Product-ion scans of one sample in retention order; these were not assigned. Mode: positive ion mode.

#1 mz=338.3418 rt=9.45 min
#mz;RA
96.0914;142
111.0804;161
122.1070;134
123.1198;218
139.1121;126
151.0989;122
151.1415;122
157.1390;126
177.1717;122
193.1963;161
200.8565;142
205.0863;126
205.1930;145
252.2391;122
257.2426;126
266.2463;122
321.3253;253
338.3393;999

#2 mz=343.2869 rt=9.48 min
#mz;RA
77.0060;280
115.0736;127
124.0402;135
124.9994;181
164.0748;138
184.0737;999
186.1582;142
223.1019;123
233.0471;142
264.2700;607
265.2704;123
278.9903;127
295.2259;181
295.9506;154
322.7801;150
326.1631;173
327.2636;154
341.2707;161

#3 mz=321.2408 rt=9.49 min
#mz;RA
107.0658;109
152.9702;82
169.1199;118
179.1176;118
226.8633;82
241.8105;54
242.2477;82
243.7262;82
255.1236;200
264.2097;127
278.2457;123
300.0659;150
305.2428;91
317.1957;186
321.2382;999

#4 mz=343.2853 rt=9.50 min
#mz;RA
77.0056;51
135.1177;78
151.1535;63
155.9788;56
165.0481;59
172.9579;47
184.0749;999
192.0847;55
215.1097;59
225.1636;53
256.2665;66
264.2682;329
282.9024;71
284.6858;58
297.1114;52
327.2721;138
336.9074;71
341.3408;59

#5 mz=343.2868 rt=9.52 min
#mz;RA
85.1061;71
144.0651;70
149.0626;61
158.0179;71
184.0739;999
189.1641;59
190.9524;63
225.1121;59
229.0352;65
240.0942;65
255.1127;68
264.2676;138
287.6986;65
301.2182;80
302.1698;59
314.7532;75
341.1223;66
341.1728;106

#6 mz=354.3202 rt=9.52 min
#mz;RA
85.1050;65
98.9834;65
101.0414;105
113.0781;62
130.0763;68
149.0994;103
181.9968;68
184.0727;999
227.0836;63
264.2712;583
265.2680;130
279.2291;63
295.1120;71
313.2935;158
331.3041;669
332.3089;115
352.1862;62
354.3160;217

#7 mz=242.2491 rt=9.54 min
#mz;RA
88.0761;78
116.1035;44
125.1312;41
144.0835;38
147.1177;37
147.9918;42
170.0608;36
183.1305;50
197.0093;22
218.9948;24
242.2488;999

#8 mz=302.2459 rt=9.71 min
#mz;RA
88.0733;112
90.0553;134
102.0564;130
155.9761;71
157.0200;171
187.1028;93
202.8769;123
220.8630;171
246.0949;116
265.2529;82
266.9302;93
268.0197;60
268.0681;82
268.9193;56
268.9582;82
269.3275;45
300.2896;265
302.2451;999

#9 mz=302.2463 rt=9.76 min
#mz;RA
149.1323;54
153.9794;66
163.1543;46
167.1037;54
175.9753;58
176.0016;53
199.1107;50
245.9363;48
247.0658;69
254.0607;43
268.9777;41
272.2872;46
300.2867;258
302.2455;999

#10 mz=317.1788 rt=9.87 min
#mz;RA
107.0852;110
110.9750;58
118.0780;66
147.1187;38
150.0645;38
161.1327;77
167.1071;50
193.1596;53
195.1701;68
198.1297;110
225.0809;47
239.0960;46
259.0805;44
279.2315;93
283.0867;47
300.9395;40
303.1310;43
317.1793;999

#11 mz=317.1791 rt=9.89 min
#mz;RA
95.0863;114
97.9669;69
105.0335;120
119.0842;123
149.0633;114
175.1493;87
189.0534;72
205.1276;144
207.0316;126
237.1805;117
240.1023;99
255.2632;114
256.2539;87
256.9755;81
258.1266;153
267.2237;93
279.2284;69
317.1799;999

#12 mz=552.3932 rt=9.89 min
#mz;RA
104.1093;193
184.0756;631
193.0831;164
237.1483;181
294.1986;152
319.1951;529
321.1979;158
337.2029;617
338.2159;190
355.2144;327
391.2271;155
412.7731;523
413.2800;295
414.7938;292
421.7839;278
506.3611;999
507.3636;318
521.3675;155

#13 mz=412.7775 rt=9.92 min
#mz;RA
86.0972;82
123.0431;46
125.0040;55
166.0611;56
172.0653;56
180.9554;48
184.0725;59
319.1949;182
320.1945;75
323.2249;46
337.2059;999
338.2095;104
339.2218;76
355.2149;155
357.2215;58
359.2486;91
411.2024;90
412.7788;202

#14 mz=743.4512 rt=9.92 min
#mz;RA
85.0665;75
89.0606;114
173.0778;65
184.0748;636
191.1337;67
226.2601;71
309.2753;198
310.2848;147
412.7769;81
419.1900;66
506.3702;69
550.8707;65
604.5482;71
732.9590;86
740.9396;75
741.3206;79
741.4452;194
743.4462;999

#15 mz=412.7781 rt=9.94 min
#mz;RA
98.9873;80
110.9794;64
124.9979;135
162.9485;73
163.0199;105
180.9650;101
184.0767;73
239.0901;65
317.0634;68
319.1898;113
337.2043;999
338.2082;424
339.2198;84
341.2377;141
360.2516;84
371.2578;84
380.2435;65
412.7767;178

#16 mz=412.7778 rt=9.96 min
#mz;RA
86.0981;80
124.9971;74
136.0266;50
163.0183;147
178.9383;43
184.0791;50
239.0990;61
248.1424;44
277.1101;48
319.1934;166
324.2299;49
337.2033;999
338.2097;275
339.2141;165
341.2379;141
355.2245;59
365.2262;53
412.7808;126

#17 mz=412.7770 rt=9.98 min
#mz;RA
124.9995;102
128.9995;68
162.9472;52
163.0189;155
177.0070;48
180.9596;89
239.0968;66
264.2803;65
319.1952;366
320.2007;62
323.1501;57
323.2299;57
337.2062;999
338.2072;254
339.2168;50
341.2385;85
342.2588;60
355.2016;126

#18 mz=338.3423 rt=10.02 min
#mz;RA
86.0599;112
100.1101;81
109.1022;84
121.1027;84
128.0984;81
135.1167;86
200.0139;84
205.0509;100
209.0813;146
254.2537;167
271.0546;84
278.2461;125
280.0572;93
293.1328;95
304.3068;93
321.3190;163
336.1570;91
338.3406;999

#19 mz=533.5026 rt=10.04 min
#mz;RA
89.0639;59
109.1420;62
117.0929;53
149.0884;59
184.0600;59
192.1292;53
199.1488;58
236.9805;68
278.2447;999
279.2499;440
280.2555;71
310.1777;71
330.7256;56
362.2549;90
433.1587;118
478.3335;68
506.3659;92
530.9950;65

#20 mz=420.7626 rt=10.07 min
#mz;RA
86.0977;360
125.0020;336
140.9923;237
163.0144;592
181.0246;256
184.0777;398
185.0108;331
187.0234;227
189.0045;331
264.2232;223
334.1725;256
335.1343;227
335.1721;999
336.1747;327
339.1687;393
339.2244;256
340.2293;355
400.2751;237

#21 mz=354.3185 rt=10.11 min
#mz;RA
81.0694;135
99.0653;166
113.0798;135
124.9958;158
147.0842;200
149.0981;225
174.9876;169
175.1463;138
184.0745;751
191.0067;175
203.0858;127
205.0685;141
264.2686;481
295.2828;200
313.2837;146
331.1558;242
331.3016;999
332.3040;349

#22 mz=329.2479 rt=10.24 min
#mz;RA
93.0723;95
95.0882;108
105.0731;95
107.0849;86
117.0703;129
119.0857;113
121.1027;110
123.1185;86
131.0881;115
135.1196;94
145.1022;133
147.1173;94
159.1173;90
169.1016;107
187.1489;111
233.1556;84
311.2379;99
329.2472;999

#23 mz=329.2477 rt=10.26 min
#mz;RA
77.0088;136
83.0509;146
119.0878;372
123.0826;149
126.9661;139
133.1048;189
161.1326;285
168.1463;179
204.1827;163
219.1478;183
255.1167;149
265.0789;193
287.1962;139
301.2487;289
310.7298;153
311.2440;246
327.2735;163
329.2462;999

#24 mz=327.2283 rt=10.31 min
#mz;RA
77.0094;68
83.0501;73
93.0725;75
95.0160;84
96.0954;75
113.0658;75
121.0658;82
121.1042;68
123.0449;75
124.0773;77
137.0637;84
187.1488;79
209.0821;73
267.1114;73
270.2807;93
280.1836;66
325.2217;73
327.2293;999

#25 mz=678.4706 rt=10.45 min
#mz;RA
86.0974;49
125.0005;77
184.0740;999
185.0769;127
678.4703;524

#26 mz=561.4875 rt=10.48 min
#mz;RA
81.0721;60
95.0875;93
109.1029;80
124.9992;51
135.1175;93
184.0702;83
282.2869;56
293.2464;51
307.2657;76
335.1684;78
391.3522;73
478.2683;65
478.3340;58
506.3595;81
507.3676;75
543.4948;70
559.5253;54
561.4853;999

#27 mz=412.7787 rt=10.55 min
#mz;RA
86.0977;279
162.9456;126
163.0174;96
179.1629;78
181.0281;149
281.1579;67
319.1945;254
320.1930;132
337.2035;999
338.2111;235
339.2135;84
341.2265;97
342.1800;111
345.2010;81
355.2126;155
359.2404;88
360.1881;73
412.7775;251

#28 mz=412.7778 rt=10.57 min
#mz;RA
123.0439;149
124.9971;92
163.0184;181
184.0726;321
193.0843;92
227.0929;89
279.1199;87
319.1971;319
337.2088;999
338.2075;112
340.2221;190
341.1915;163
341.2421;121
342.1842;121
349.3479;96
355.2112;234
360.2378;101
411.2047;92

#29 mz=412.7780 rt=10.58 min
#mz;RA
125.0040;55
163.0246;78
181.0303;79
181.0850;51
222.1178;63
267.2731;75
282.1461;53
298.1464;55
319.1972;336
320.2175;56
337.2060;999
338.2064;273
339.2206;75
341.1761;70
355.1887;51
355.2167;93
359.2460;66
399.9975;51

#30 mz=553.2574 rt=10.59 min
#mz;RA
115.9718;82
133.0868;72
184.0752;145
185.0838;69
301.1542;72
320.9179;97
337.2019;178
399.7618;72
413.2782;96
419.1708;109
421.7740;88
506.3623;70
507.3564;72
526.9808;99
536.4092;81
550.3207;72
550.6231;88
553.2592;999

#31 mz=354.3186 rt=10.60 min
#mz;RA
77.0046;97
99.0631;82
111.0647;55
113.0788;77
115.0809;54
145.1100;70
147.0809;60
155.1265;55
184.0747;375
250.2592;56
264.2711;179
267.1145;52
313.2926;227
314.2929;122
315.3066;89
331.3072;999
332.3082;328
354.3207;392

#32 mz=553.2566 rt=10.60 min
#mz;RA
89.0611;71
97.1028;65
147.1052;98
152.0427;61
175.0924;68
219.1589;62
249.1749;59
265.1117;68
309.2833;59
337.2037;228
341.1836;82
412.7815;123
495.7951;61
537.0111;78
550.2626;61
550.3613;92
550.6298;138
553.2582;999

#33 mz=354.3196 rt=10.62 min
#mz;RA
75.0289;143
83.0867;80
99.0622;74
101.0409;79
102.0637;58
113.0788;100
117.0720;88
131.0927;71
145.1032;93
147.0817;106
167.1285;64
184.0718;150
264.2721;64
313.2946;294
331.3037;999
332.3052;176
349.3144;146
354.3185;363

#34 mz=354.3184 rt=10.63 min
#mz;RA
75.0304;77
77.0069;240
95.0176;74
97.1010;131
99.0664;105
101.0434;73
113.0798;92
127.0960;74
129.0755;68
131.0909;79
147.0871;65
184.0729;156
264.2686;70
313.2921;396
331.3037;999
332.3043;462
349.3163;90
354.3209;333

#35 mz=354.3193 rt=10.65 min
#mz;RA
85.0474;101
95.0188;117
113.0788;98
117.0783;96
118.0736;141
131.0882;169
139.0795;126
149.1003;137
184.0734;190
230.1402;116
264.2722;240
295.2833;139
313.2945;448
314.2957;184
331.3040;999
332.3051;314
352.1910;103
354.3211;290

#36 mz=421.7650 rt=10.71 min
#mz;RA
86.1020;213
107.0832;188
124.0454;197
163.0205;475
184.0745;999
185.0100;233
185.0581;205
191.0045;311
245.0151;225
334.1761;246
335.1637;561
337.1667;369
338.1718;209
339.1723;594
341.1818;246
355.2006;201
401.2968;192
421.7677;217

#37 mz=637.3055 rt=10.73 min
#mz;RA
147.1161;49
163.0139;50
175.0197;52
184.0741;111
227.0446;39
239.0465;69
337.0231;410
393.0845;302
394.0906;68
469.1174;77
525.1790;251
526.1829;108
581.2411;638
582.2515;166
637.3062;999

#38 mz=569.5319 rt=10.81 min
#mz;RA
81.0737;12
99.0640;31
113.0793;14
117.0369;17
121.0679;10
129.0701;10
145.1055;11
164.0797;10
181.1929;10
216.1370;10
296.2876;15
299.2360;14
313.2898;10
317.2488;36
319.2491;14
387.2045;10
551.5161;34
569.5322;999

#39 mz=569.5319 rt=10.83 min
#mz;RA
75.0293;19
85.1019;29
113.0616;19
130.0733;20
131.0907;29
133.1003;29
137.0567;18
149.1016;29
184.0796;23
314.2961;19
318.2553;29
340.7566;21
349.2061;24
418.3311;24
536.4389;19
551.5335;46
567.3483;32
569.5337;999

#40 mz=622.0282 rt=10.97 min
#mz;RA
184.0746;142
203.0249;26
212.9137;37
227.9252;28
228.9171;29
243.9416;38
245.9374;36
250.9113;28
287.9459;41
288.9355;28
289.9416;41
331.9547;41
355.1985;48
357.1949;33
413.9760;47
475.9950;28
540.0084;97
622.0274;999

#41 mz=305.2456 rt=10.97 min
#mz;RA
91.0576;182
115.0750;159
126.9709;250
137.0965;348
212.2392;250
215.1451;212
247.1272;136
277.1448;295
301.1698;204
303.3058;227
305.2448;999

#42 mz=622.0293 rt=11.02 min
#mz;RA
83.0853;29
183.9509;29
184.0738;130
227.9272;28
245.9405;38
267.9426;38
269.9361;46
282.2926;28
289.9458;49
353.9630;32
413.9741;54
455.9820;50
475.9798;35
540.0137;119
541.0079;30
558.0153;60
619.3617;30
622.0303;999

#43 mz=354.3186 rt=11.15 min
#mz;RA
75.0261;209
77.0067;139
83.0864;108
95.0177;75
113.0791;99
117.0748;177
121.0684;71
131.0876;184
135.0840;85
184.0724;142
231.1456;84
264.2705;186
313.2902;393
331.3015;999
332.3036;249
349.3088;98
350.3206;79
354.3228;282

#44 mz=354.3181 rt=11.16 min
#mz;RA
77.0068;132
89.0430;169
93.0364;83
99.0624;138
111.1194;87
117.0741;201
131.0885;195
147.0839;177
147.1128;88
264.2730;124
295.2863;130
313.2924;533
314.2976;187
315.2890;85
331.3026;999
332.3013;378
349.3143;297
354.3181;598

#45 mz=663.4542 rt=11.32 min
#mz;RA
143.1054;123
184.0737;375
257.1909;105
327.0736;626
383.1423;163
384.1447;129
385.1525;137
386.2463;89
416.1082;93
439.2049;395
440.2058;139
495.2678;687
496.2740;383
551.3376;203
607.3859;403
610.4058;95
661.4493;125
663.4512;999

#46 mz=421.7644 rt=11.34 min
#mz;RA
86.0967;218
167.0004;128
184.0746;999
184.9708;125
185.0091;274
189.0035;277
191.0057;131
197.0758;233
199.0298;125
210.9917;155
215.0388;134
296.1562;128
333.1332;161
334.1629;200
337.1652;489
339.1565;203
383.4362;122
421.7611;224

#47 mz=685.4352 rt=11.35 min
#mz;RA
89.0596;29
104.1095;33
117.0877;33
124.9988;76
171.0129;34
173.0351;35
184.0740;76
223.0638;34
235.1045;32
307.1853;32
309.1014;35
353.2831;43
628.1555;31
670.6843;30
673.4423;48
682.7647;72
683.5177;33
685.4365;999

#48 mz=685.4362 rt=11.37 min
#mz;RA
94.0708;29
147.1009;46
181.0855;37
182.0886;37
184.0726;183
217.1815;33
239.1841;35
253.1073;29
265.1040;35
293.1746;35
323.1530;47
343.1660;39
472.2825;29
554.7117;32
556.5449;28
682.7666;38
683.4685;44
685.4337;999

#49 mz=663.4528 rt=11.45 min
#mz;RA
83.0515;59
165.0975;64
172.9203;65
184.0740;517
229.1414;62
251.0432;67
327.0764;789
328.0846;103
383.1383;494
439.2016;355
440.2085;145
495.2658;999
496.2656;286
551.3335;357
552.3278;250
607.3920;530
608.3903;273
663.4486;914

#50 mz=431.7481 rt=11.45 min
#mz;RA
125.0011;157
131.0011;174
140.9848;201
145.0169;184
163.0131;225
166.9974;150
174.9917;251
184.0752;999
189.0032;285
215.0185;278
219.0697;184
237.0377;295
239.0441;177
239.2423;167
382.1643;191
383.1657;264
385.1679;201
419.2532;307

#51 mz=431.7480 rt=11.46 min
#mz;RA
85.1046;148
86.0977;779
95.0879;150
124.9999;242
140.9854;186
163.0144;292
171.0092;222
179.0080;195
184.0746;999
189.0006;146
205.0172;153
213.0202;150
229.0095;155
235.0237;186
237.0481;211
251.0537;229
382.1757;373
419.2537;263

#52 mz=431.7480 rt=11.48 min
#mz;RA
86.0975;550
125.0028;275
154.9703;208
163.0157;539
167.0038;192
168.9972;228
174.9962;241
184.0741;999
189.0068;462
191.0033;291
193.0039;187
194.9982;187
198.9983;187
213.0216;221
215.0127;205
217.0169;304
238.0615;231
241.0547;257

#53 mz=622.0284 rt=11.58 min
#mz;RA
139.1141;33
184.0750;72
190.9776;36
212.9149;36
228.9093;79
245.9337;65
274.9362;32
287.9467;37
455.9834;56
477.9891;53
540.0059;201
541.0023;38
558.0206;36
618.5228;41
619.3954;36
620.3936;36
620.4381;42
622.0302;999

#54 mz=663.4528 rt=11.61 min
#mz;RA
123.0826;55
251.0463;156
307.1089;45
327.0769;580
328.0776;126
383.1402;500
384.1539;54
439.2012;433
440.2082;174
495.2635;999
496.2688;359
551.3312;383
552.3364;134
553.3369;62
607.3906;491
608.3943;254
661.4555;50
663.4536;978

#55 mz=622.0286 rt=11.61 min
#mz;RA
124.9995;28
184.0781;90
204.9787;28
227.9252;31
245.9362;69
247.9357;32
267.9371;37
269.9378;27
274.9250;37
329.9595;28
401.3027;27
413.9804;39
415.9842;31
477.9881;34
540.0088;78
558.0132;46
620.4062;114
622.0280;999

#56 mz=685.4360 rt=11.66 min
#mz;RA
115.0765;7
121.0632;8
169.1282;8
179.0422;8
184.0758;33
210.1538;9
216.1048;9
339.2997;9
380.2271;9
384.1251;10
495.2579;9
497.2773;14
559.2946;9
666.4647;11
681.8216;11
683.1054;8
683.3716;8
685.4365;999

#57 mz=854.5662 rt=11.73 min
#mz;RA
86.0982;103
125.0002;84
146.9824;651
184.0746;999
185.0722;63
194.1184;48
195.1190;44
649.5179;96
671.4998;481
672.5075;108
673.5203;55
795.4872;106
796.4893;88
809.0071;69
850.5967;42
851.6014;42
852.6651;41
854.5636;959

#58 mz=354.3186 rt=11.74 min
#mz;RA
75.0274;69
77.0045;138
94.9947;56
95.0170;132
111.1180;68
113.0785;116
125.1321;61
149.1025;55
264.2654;62
296.2901;89
313.2976;262
314.2894;177
330.2973;58
331.3048;999
332.3057;288
349.3155;100
350.3193;116
354.3155;294

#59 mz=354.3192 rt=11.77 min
#mz;RA
75.0259;78
77.0040;56
83.0864;88
91.0426;70
99.0629;192
111.0614;67
113.0775;71
117.0735;97
128.0942;73
131.0903;168
313.2951;323
314.3052;120
315.2924;61
331.3037;999
332.3086;405
349.3131;182
350.3138;61
354.3220;420

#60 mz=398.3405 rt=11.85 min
#mz;RA
86.0952;62
109.1020;67
125.0021;97
163.1500;61
166.1154;76
179.1787;67
182.1597;67
184.0742;999
185.0812;50
253.1070;62
256.0941;58
264.2709;584
268.1832;50
338.3429;61
340.3633;59
379.3072;67
381.7050;51
389.7062;58

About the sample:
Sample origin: Mus musculus
Instrument: maXis 4G
This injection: setting: specific-pathogen-free; material: portal vein blood plasma; extract: methanol; dose: undiluted
Study: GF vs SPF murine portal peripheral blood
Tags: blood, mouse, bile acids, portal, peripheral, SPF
